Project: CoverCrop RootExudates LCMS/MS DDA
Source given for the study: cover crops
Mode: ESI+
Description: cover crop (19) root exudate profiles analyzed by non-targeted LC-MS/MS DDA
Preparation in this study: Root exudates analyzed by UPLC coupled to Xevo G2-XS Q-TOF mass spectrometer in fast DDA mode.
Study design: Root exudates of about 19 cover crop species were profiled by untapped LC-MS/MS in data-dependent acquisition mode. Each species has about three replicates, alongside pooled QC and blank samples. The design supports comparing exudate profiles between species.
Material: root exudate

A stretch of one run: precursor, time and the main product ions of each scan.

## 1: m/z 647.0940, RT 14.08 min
Peak m/z,relative abundance
115.072,87
205.120,44
216.133,56
270.244,44
299.681,44
301.086,56
369.279,62
380.737,51
423.430,60
447.291,64
545.347,67
553.377,89
584.370,53
611.631,100

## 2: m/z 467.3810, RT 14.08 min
Peak m/z,relative abundance
93.070,22
121.110,22
133.090,100
161.138,20
177.113,46
195.102,34
221.124,65
242.969,25
292.206,20
300.196,40

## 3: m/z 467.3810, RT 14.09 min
Peak m/z,relative abundance
177.119,67
227.002,54
247.123,46
385.056,100
423.351,51

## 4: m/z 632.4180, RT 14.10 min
Peak m/z,relative abundance
110.003,36
157.102,33
233.177,46
273.259,89
320.234,43
347.208,43
351.720,38
389.368,46
417.756,50
431.196,50
445.936,42
473.310,33
586.382,49
620.422,100

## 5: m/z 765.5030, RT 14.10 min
Peak m/z,relative abundance
117.085,46
117.092,38
159.146,100
164.114,62
302.208,49
405.248,41
419.166,49
464.401,40
542.404,32
615.079,32
719.515,33
720.666,32
721.568,33
723.953,33

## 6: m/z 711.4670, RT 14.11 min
Peak m/z,relative abundance
113.133,28
115.076,28
411.256,36
497.809,26
524.392,37
548.354,29
634.584,26
640.249,41
670.946,100
675.495,28
675.540,26
676.537,32
683.791,30
700.455,36

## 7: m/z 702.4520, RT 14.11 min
Peak m/z,relative abundance
133.100,100
159.116,53
169.199,62
213.133,47
309.193,47
313.102,87
327.206,47
446.117,42
447.271,87
539.182,47
551.503,49
619.941,47
684.356,53
690.351,53

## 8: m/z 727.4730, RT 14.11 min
Peak m/z,relative abundance
95.044,21
109.097,18
201.150,34
330.220,21
401.429,20
456.992,33
462.274,18
491.392,31
497.352,32
630.300,16
674.739,18
686.437,38
687.453,75
727.465,100

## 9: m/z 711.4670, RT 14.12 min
Peak m/z,relative abundance
111.103,52
181.788,44
205.954,33
278.229,58
341.683,63
461.407,25
500.611,43
535.909,25
667.546,25
669.475,25
675.530,100
676.514,33
681.453,25
690.066,26

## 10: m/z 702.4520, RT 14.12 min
Peak m/z,relative abundance
117.095,11
273.110,9
309.200,8
415.245,7
503.304,22
504.319,11
572.943,7
608.563,9
642.627,11
643.267,8
657.563,7
659.272,8
684.602,9
702.458,100

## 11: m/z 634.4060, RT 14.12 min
Peak m/z,relative abundance
74.101,56
100.111,46
107.968,62
165.170,64
301.145,46
347.825,46
385.198,85
454.466,54
510.790,62
536.461,51
589.428,54
607.369,77
617.450,100
632.293,69

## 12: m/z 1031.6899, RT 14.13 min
Peak m/z,relative abundance
64.978,4
262.199,4
303.214,4
341.345,4
455.314,7
654.403,7
663.433,4
828.696,4
840.554,4
854.594,4
933.810,5
995.729,5
996.701,4
1031.681,100

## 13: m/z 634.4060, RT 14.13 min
Peak m/z,relative abundance
133.099,31
280.239,31
313.205,25
322.258,39
426.928,25
431.014,30
491.179,100
515.322,30
565.881,38
572.503,31
578.114,48
600.187,37
607.359,32

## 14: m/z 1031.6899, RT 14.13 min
Peak m/z,relative abundance
175.150,4
186.119,5
293.195,7
653.759,4
672.466,4
676.393,4
704.220,4
831.566,4
941.681,4
948.127,6
958.721,11
963.696,4
995.666,4
1031.689,100

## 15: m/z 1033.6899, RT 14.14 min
Peak m/z,relative abundance
327.257,78
567.508,96
846.579,74
879.306,93
899.802,70
930.823,96
960.736,67
962.188,89
997.706,67
999.704,78
1015.969,100

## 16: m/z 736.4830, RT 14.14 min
Peak m/z,relative abundance
91.070,39
133.079,42
215.058,34
219.923,51
249.014,46
446.338,42
510.275,78
651.450,41
653.424,57
666.895,39
670.447,35
718.588,87
730.348,41
736.476,100

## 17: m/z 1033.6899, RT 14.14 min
Peak m/z,relative abundance
497.362,73
535.331,85
549.868,69
570.548,69
720.403,73
805.154,100
935.614,81
1030.689,69

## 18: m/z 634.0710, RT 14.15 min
Peak m/z,relative abundance
117.090,45
262.147,31
290.213,45
291.178,39
304.125,29
334.157,32
356.292,32
445.321,39
588.405,44
607.356,100
612.944,35
616.441,34

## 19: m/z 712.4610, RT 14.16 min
Peak m/z,relative abundance
206.151,18
244.160,11
309.182,8
355.238,6
399.381,7
554.372,8
607.410,6
627.441,8
628.963,7
639.588,7
640.396,6
679.481,8
710.029,8
712.467,100

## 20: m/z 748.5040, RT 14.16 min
Peak m/z,relative abundance
159.102,9
211.136,10
264.166,10
273.193,9
274.171,10
305.167,12
329.199,23
380.243,14
487.372,11
621.444,9
669.465,9
685.513,12
693.432,17
748.511,100

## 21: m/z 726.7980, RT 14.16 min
Peak m/z,relative abundance
339.133,81
356.276,77
426.197,88
440.347,100
445.835,69
524.341,77
526.818,81
637.381,92
644.960,81
651.604,81
683.470,92
685.428,77
686.427,77
708.624,77

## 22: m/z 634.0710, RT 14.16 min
Peak m/z,relative abundance
283.096,10
359.223,12
368.377,15
394.082,11
447.793,10
481.316,10
539.653,16
552.513,15
557.439,14
593.290,11
599.998,14
607.355,26
617.548,11
634.076,100

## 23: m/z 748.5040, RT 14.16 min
Peak m/z,relative abundance
73.029,35
189.102,67
289.214,37
364.987,35
403.394,41
405.238,61
439.361,100
450.096,57
450.279,39
491.527,55
497.328,39
533.312,39
730.706,43
732.313,39

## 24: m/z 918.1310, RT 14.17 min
Peak m/z,relative abundance
74.097,13
223.157,17
417.991,19
634.354,13
637.789,14
687.593,13
687.770,15
703.507,14
770.518,13
770.732,29
836.946,21
837.979,21
872.440,17
918.137,100

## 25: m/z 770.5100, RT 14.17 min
Peak m/z,relative abundance
98.096,5
269.143,6
379.197,7
384.271,4
507.427,4
526.314,4
526.411,4
685.457,11
687.096,4
687.122,13
728.499,5
741.480,4
752.999,7
770.519,100

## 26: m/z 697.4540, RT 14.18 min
Peak m/z,relative abundance
175.132,3
217.199,3
291.222,3
395.859,4
404.852,5
561.378,3
569.819,4
616.953,4
657.600,5
661.423,3
665.439,3
665.912,5
669.411,4
697.454,100

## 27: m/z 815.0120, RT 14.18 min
Peak m/z,relative abundance
207.039,13
221.080,19
221.089,52
221.100,18
281.051,20
341.022,9
355.078,100
369.134,18
429.089,11
469.350,15
612.927,11
636.568,9
654.099,11
744.720,9

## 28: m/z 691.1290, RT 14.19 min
Peak m/z,relative abundance
101.098,12
285.045,13
338.304,14
358.071,12
432.099,18
505.364,13
691.122,100

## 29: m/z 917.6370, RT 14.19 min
Peak m/z,relative abundance
53.931,5
317.222,5
659.084,12
686.513,5
709.721,7
729.022,8
736.795,6
743.437,9
756.778,6
839.029,7
846.508,9
858.195,11
878.001,6
917.646,100

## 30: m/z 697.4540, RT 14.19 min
Peak m/z,relative abundance
119.074,4
246.143,4
266.283,3
279.236,8
281.049,4
364.166,3
449.390,4
468.452,4
494.825,5
518.339,4
650.561,5
679.592,4
697.461,100

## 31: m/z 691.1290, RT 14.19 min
Peak m/z,relative abundance
194.122,3
268.994,6
334.150,3
450.305,3
474.536,3
483.814,7
657.744,3
691.137,100

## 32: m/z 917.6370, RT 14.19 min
Peak m/z,relative abundance
115.074,4
173.117,6
206.141,6
387.161,5
456.946,6
579.147,10
630.928,6
672.783,4
735.497,7
746.834,10
765.879,4
833.471,4
857.193,6
917.639,100

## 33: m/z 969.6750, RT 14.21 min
Peak m/z,relative abundance
255.160,10
490.600,9
502.413,6
570.616,7
570.918,6
605.400,6
713.524,7
754.651,10
933.722,8
969.672,100

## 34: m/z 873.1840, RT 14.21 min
Peak m/z,relative abundance
232.964,9
489.947,8
508.365,5
543.491,6
563.505,5
762.840,12
828.825,4
854.556,5
856.590,6
873.181,100

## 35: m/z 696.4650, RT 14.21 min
Peak m/z,relative abundance
178.060,63
179.123,51
186.122,49
201.168,63
302.215,51
330.257,51
396.355,68
417.438,49
433.309,49
441.419,49
467.304,59
468.806,54
558.925,100
696.457,68

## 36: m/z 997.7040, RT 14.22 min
Peak m/z,relative abundance
293.990,11
542.867,13
622.401,11
632.348,17
650.649,12
653.438,21
690.380,16
794.373,11
856.204,12
914.169,10
958.008,24
959.762,35
980.855,10
997.690,100

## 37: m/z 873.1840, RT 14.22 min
Peak m/z,relative abundance
95.053,4
181.048,3
199.176,5
571.255,4
672.777,7
684.501,3
684.816,4
700.459,6
701.547,5
752.421,14
801.759,3
854.278,3
858.330,3
873.186,100

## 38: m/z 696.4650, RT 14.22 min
Peak m/z,relative abundance
151.080,47
175.130,44
251.272,100
270.210,62
294.684,53
396.737,69
414.278,42
441.387,44
448.294,62
466.177,47
508.394,44
518.366,44
557.394,58
589.462,44

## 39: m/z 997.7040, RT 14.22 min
Peak m/z,relative abundance
558.888,15
677.563,9
701.575,9
703.126,8
767.378,18
830.473,8
888.734,9
916.904,8
961.699,9
969.167,12
981.676,8
997.702,100

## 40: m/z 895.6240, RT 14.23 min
Peak m/z,relative abundance
101.060,49
298.101,84
430.281,81
439.383,100
558.351,54
603.336,58
669.506,44
696.784,56
753.474,47
811.613,47
828.064,93
853.576,54
886.228,79

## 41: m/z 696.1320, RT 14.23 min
Peak m/z,relative abundance
104.106,60
123.944,100
175.133,64
179.108,50
253.218,50
309.177,46
387.725,62
422.976,48
442.422,56
541.359,66
576.902,48
613.938,66
667.782,70
673.777,44

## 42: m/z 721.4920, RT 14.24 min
Peak m/z,relative abundance
136.079,43
241.202,100
277.100,59
341.341,72
347.221,43
395.386,48
431.301,65
440.329,46
520.384,48
577.385,43
637.465,46
658.895,52
682.204,67
707.806,48

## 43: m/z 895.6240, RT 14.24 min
Peak m/z,relative abundance
250.143,4
299.250,5
317.211,7
374.208,5
551.211,5
555.369,5
566.509,4
580.507,10
615.503,6
673.442,9
859.655,5
879.465,6
895.619,100

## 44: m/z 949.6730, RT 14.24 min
Peak m/z,relative abundance
540.405,5
655.145,3
813.203,6
829.501,3
865.463,4
903.602,5
924.206,4
949.659,100

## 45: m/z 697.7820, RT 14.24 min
Peak m/z,relative abundance
239.082,50
334.087,76
339.225,44
368.312,37
383.202,65
435.880,39
478.311,100
489.358,93
583.471,37
657.586,37
661.372,39
669.470,85
670.075,41
676.639,46

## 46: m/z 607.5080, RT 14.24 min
Peak m/z,relative abundance
99.046,87
182.063,93
440.217,77
489.326,83
507.051,67
548.404,80
551.334,67
568.439,100
590.245,93

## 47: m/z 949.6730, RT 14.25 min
Peak m/z,relative abundance
268.171,4
291.720,5
298.160,8
348.253,6
359.958,17
457.247,4
579.327,3
650.401,4
789.555,4
868.967,4
909.083,4
947.996,4
949.673,100

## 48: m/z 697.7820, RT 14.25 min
Peak m/z,relative abundance
191.030,6
201.121,6
252.162,6
274.147,5
278.288,5
299.160,5
461.242,5
476.155,6
499.474,6
513.362,5
522.342,10
531.035,7
563.381,8
697.790,100

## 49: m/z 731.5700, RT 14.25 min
Peak m/z,relative abundance
87.045,17
101.104,9
125.129,11
259.160,9
369.370,9
400.334,9
453.367,36
489.287,10
559.360,11
669.713,18
686.450,11
690.403,12
714.558,19
731.570,100

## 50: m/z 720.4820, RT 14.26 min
Peak m/z,relative abundance
97.102,35
151.147,22
284.315,24
299.185,21
369.384,28
443.186,25
449.311,51
631.518,26
636.448,31
642.245,39
679.286,25
684.547,36
703.616,73
720.482,100

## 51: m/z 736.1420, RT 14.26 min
Peak m/z,relative abundance
99.081,30
106.963,32
145.123,33
155.102,30
215.166,47
274.198,100
293.212,33
337.161,60
376.238,30
391.232,30
473.397,32
493.288,30
509.513,40
625.603,30

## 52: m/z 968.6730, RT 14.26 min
Peak m/z,relative abundance
241.136,67
281.055,100
319.225,46
323.223,62
457.358,54
695.470,46
923.613,69
951.958,62

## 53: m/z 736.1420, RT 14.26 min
Peak m/z,relative abundance
74.101,85
234.112,29
281.191,30
378.240,28
438.302,100
466.351,46
640.188,29
656.430,29
696.941,28
709.095,35
711.484,33
722.209,29
723.526,28

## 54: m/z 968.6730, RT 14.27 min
Peak m/z,relative abundance
175.134,11
650.205,8
683.121,6
743.248,6
748.089,5
844.718,6
858.264,5
894.603,4
921.138,9
959.158,5
968.662,100

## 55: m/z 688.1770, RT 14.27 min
Peak m/z,relative abundance
209.039,32
221.088,44
223.094,38
342.014,29
343.019,55
357.060,39
358.081,43
403.008,54
429.085,31
431.068,43
431.092,98
432.087,84
432.111,33
433.081,100

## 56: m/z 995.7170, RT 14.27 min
Peak m/z,relative abundance
173.125,12
177.124,6
253.199,6
359.242,6
371.109,10
397.281,9
477.343,6
827.470,7
837.651,6
854.593,9
955.823,6
960.529,9
987.203,7
995.706,100

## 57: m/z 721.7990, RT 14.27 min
Peak m/z,relative abundance
141.163,34
231.214,25
275.207,22
293.197,34
329.066,23
451.307,43
565.383,22
603.428,25
620.401,22
632.357,26
632.498,56
681.364,23
692.101,24
721.798,100

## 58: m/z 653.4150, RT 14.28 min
Peak m/z,relative abundance
105.070,67
110.062,54
157.103,72
282.049,59
287.278,59
333.141,54
343.011,56
369.171,62
395.271,54
432.090,62
534.373,69
551.513,100
595.376,56
649.133,97

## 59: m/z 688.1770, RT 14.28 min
Peak m/z,relative abundance
208.039,12
222.100,16
282.047,11
283.058,20
345.030,30
356.077,23
357.068,20
357.082,37
358.072,22
409.272,21
430.107,24
431.081,40
432.085,100
433.091,33

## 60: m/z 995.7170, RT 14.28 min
Peak m/z,relative abundance
133.084,48
155.177,48
189.119,82
214.138,96
233.165,50
234.188,100
252.165,44
296.106,48
447.301,46
542.381,70
571.911,90
632.485,52
681.457,66
845.074,50

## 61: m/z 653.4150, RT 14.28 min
Peak m/z,relative abundance
138.035,77
165.088,61
169.042,87
181.130,81
252.838,100
342.019,64
485.206,77
493.079,87
554.496,100
562.379,74
590.549,58

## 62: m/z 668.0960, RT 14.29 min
Peak m/z,relative abundance
117.093,69
147.073,69
159.145,80
173.118,80
186.119,86
311.296,80
312.295,71
353.165,69
388.745,100
456.306,69
460.408,66
538.249,80
603.403,74
656.142,66

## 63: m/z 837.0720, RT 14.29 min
Peak m/z,relative abundance
204.151,4
221.937,4
349.066,4
414.333,4
612.908,4
653.134,6
664.363,5
710.482,8
751.507,4
755.974,5
774.774,6
792.649,4
793.657,4
837.081,100

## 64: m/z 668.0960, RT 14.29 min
Peak m/z,relative abundance
95.092,42
99.086,49
115.075,45
152.108,45
186.120,67
223.088,47
255.235,75
357.082,71
367.360,36
544.497,38
563.383,36
564.942,38
579.401,38
614.910,100

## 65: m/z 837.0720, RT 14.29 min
Peak m/z,relative abundance
127.069,4
184.063,4
221.090,4
227.086,4
234.143,7
285.221,7
390.223,4
400.996,6
441.337,4
536.446,5
580.120,4
698.074,4
730.485,4
837.062,100

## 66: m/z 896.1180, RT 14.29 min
Peak m/z,relative abundance
370.301,4
387.261,4
614.400,5
647.481,4
651.905,4
652.599,4
719.102,4
722.160,6
726.892,5
784.257,4
811.631,4
864.603,4
868.537,4
896.127,100

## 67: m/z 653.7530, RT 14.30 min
Peak m/z,relative abundance
175.133,22
355.252,24
357.065,20
375.264,38
410.042,19
428.410,20
447.427,37
494.341,22
547.368,28
624.486,19
653.751,100

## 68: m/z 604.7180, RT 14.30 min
Peak m/z,relative abundance
181.039,63
210.150,100
261.213,44
289.049,59
354.340,44
564.447,49

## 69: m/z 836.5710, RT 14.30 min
Peak m/z,relative abundance
87.048,6
215.780,9
233.179,15
264.174,7
297.187,6
355.070,6
372.043,6
400.164,5
505.798,6
510.016,10
657.611,7
697.409,6
818.405,6
836.580,100

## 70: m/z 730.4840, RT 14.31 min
Peak m/z,relative abundance
99.086,100
186.101,29
189.042,25
215.148,37
351.218,32
357.136,25
461.790,33
475.323,25
553.584,79
584.400,34
615.427,25
620.917,33
646.503,38
730.478,30

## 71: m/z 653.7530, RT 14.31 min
Peak m/z,relative abundance
115.068,67
127.037,70
221.077,85
223.077,74
281.055,81
398.952,70
405.406,70
533.364,78
537.414,85
608.404,70
608.583,74
619.486,93
636.634,100
637.491,89

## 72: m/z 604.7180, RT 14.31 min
Peak m/z,relative abundance
109.102,65
125.129,35
209.052,40
334.900,49
367.378,39
387.244,32
389.250,39
471.347,35
506.373,33
522.969,49
542.698,100
559.469,35

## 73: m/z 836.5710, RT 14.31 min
Peak m/z,relative abundance
166.094,9
215.141,4
285.861,6
293.344,6
298.747,4
489.072,9
691.721,6
733.639,4
757.266,10
791.167,4
792.686,8
812.006,4
815.817,14
836.568,100

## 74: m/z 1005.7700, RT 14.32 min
Peak m/z,relative abundance
237.116,5
362.399,14
386.798,5
566.568,7
619.420,5
711.540,5
758.556,5
783.461,21
784.585,5
964.564,6
1005.778,100

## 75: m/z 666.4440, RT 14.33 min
Peak m/z,relative abundance
186.133,51
228.201,31
283.258,38
381.233,38
393.756,43
445.408,35
467.349,39
530.301,57
542.264,31
576.393,100
582.945,36
631.472,39
655.427,50
666.445,68

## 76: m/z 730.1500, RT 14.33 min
Peak m/z,relative abundance
277.007,21
316.686,25
353.230,34
373.730,21
393.232,26
422.060,24
429.472,100
465.373,21
494.285,27
593.376,25
651.919,21
668.631,21
685.593,29
695.484,31

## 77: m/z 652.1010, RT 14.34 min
Peak m/z,relative abundance
186.120,70
253.292,70
293.225,93
331.216,55
341.024,100
342.026,55
359.239,75
401.003,61
417.763,52
438.279,57
459.479,55
475.418,57
498.770,98
571.032,55

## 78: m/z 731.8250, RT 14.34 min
Peak m/z,relative abundance
137.108,4
241.140,5
452.999,4
518.384,3
530.441,3
532.158,3
573.343,5
601.373,7
670.944,4
689.379,3
691.183,3
691.260,2
700.523,3
731.816,100

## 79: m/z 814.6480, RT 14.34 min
Peak m/z,relative abundance
254.222,6
275.190,8
356.066,6
392.245,7
459.934,5
492.206,5
571.490,7
616.053,6
637.416,5
650.529,6
692.772,6
775.470,5
812.078,5
814.655,100

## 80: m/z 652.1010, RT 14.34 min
Peak m/z,relative abundance
118.106,100
147.066,51
153.161,47
341.016,51
360.230,71
380.746,53
429.081,56
429.096,47
481.342,53
520.824,89
551.324,91
594.400,51
623.366,53
631.419,53

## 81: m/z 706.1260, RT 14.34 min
Peak m/z,relative abundance
207.099,53
212.085,53
242.183,56
341.284,85
345.092,71
367.301,79
391.261,68
409.284,62
477.394,68
670.655,100
683.267,56
693.283,62

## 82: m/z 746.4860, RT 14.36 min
Peak m/z,relative abundance
169.077,8
319.171,7
355.064,8
426.327,9
523.412,13
584.909,14
624.853,7
671.405,7
722.571,27
746.484,100

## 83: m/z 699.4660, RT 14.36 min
Peak m/z,relative abundance
132.082,10
177.014,6
233.174,6
281.178,6
307.163,8
311.285,6
336.191,7
338.177,7
367.185,7
580.352,6
618.977,6
619.635,6
673.114,10
699.466,100

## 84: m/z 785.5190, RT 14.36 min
Peak m/z,relative abundance
162.120,4
214.138,8
294.941,4
313.181,4
383.157,9
531.328,5
615.009,5
616.464,5
691.840,5
700.442,8
737.018,4
745.589,7
768.570,6
785.523,100

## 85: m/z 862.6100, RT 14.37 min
Peak m/z,relative abundance
59.050,50
116.085,46
157.092,56
206.138,48
389.249,36
468.386,42
485.315,40
622.417,42
733.199,40
799.581,48
800.580,38
817.562,44
825.640,50
862.606,100

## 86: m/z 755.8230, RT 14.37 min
Peak m/z,relative abundance
174.151,100
265.112,67
335.305,82
409.213,48
511.323,45
543.499,60
565.307,65
592.599,60
680.397,62

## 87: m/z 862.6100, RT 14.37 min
Peak m/z,relative abundance
59.044,80
157.120,80
177.115,84
215.142,76
273.175,92
646.427,80
653.768,100
693.498,76
736.150,92
788.558,80

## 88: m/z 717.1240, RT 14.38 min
Peak m/z,relative abundance
92.064,100
175.131,57
183.126,66
185.115,69
195.002,57
415.289,83
438.786,69
455.106,69
530.595,69
573.378,60
658.505,71
672.425,71
675.574,94
692.917,80

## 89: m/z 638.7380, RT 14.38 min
Peak m/z,relative abundance
100.095,69
159.117,33
184.976,41
220.896,65
259.093,43
389.312,34
401.198,100
438.273,38
470.332,41
487.367,65
492.368,38
538.954,36
593.397,31
612.980,40

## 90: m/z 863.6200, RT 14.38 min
Peak m/z,relative abundance
57.950,3
100.111,3
101.061,3
161.082,2
186.123,3
233.176,3
505.342,3
520.279,5
680.948,3
737.673,3
778.453,2
785.861,3
855.105,6
863.621,100

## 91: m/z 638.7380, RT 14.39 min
Peak m/z,relative abundance
154.059,32
226.107,22
271.127,24
287.122,52
307.158,30
445.266,26
447.294,34
499.999,24
511.872,22
611.417,22
621.404,22
628.128,30
634.656,28
638.745,100
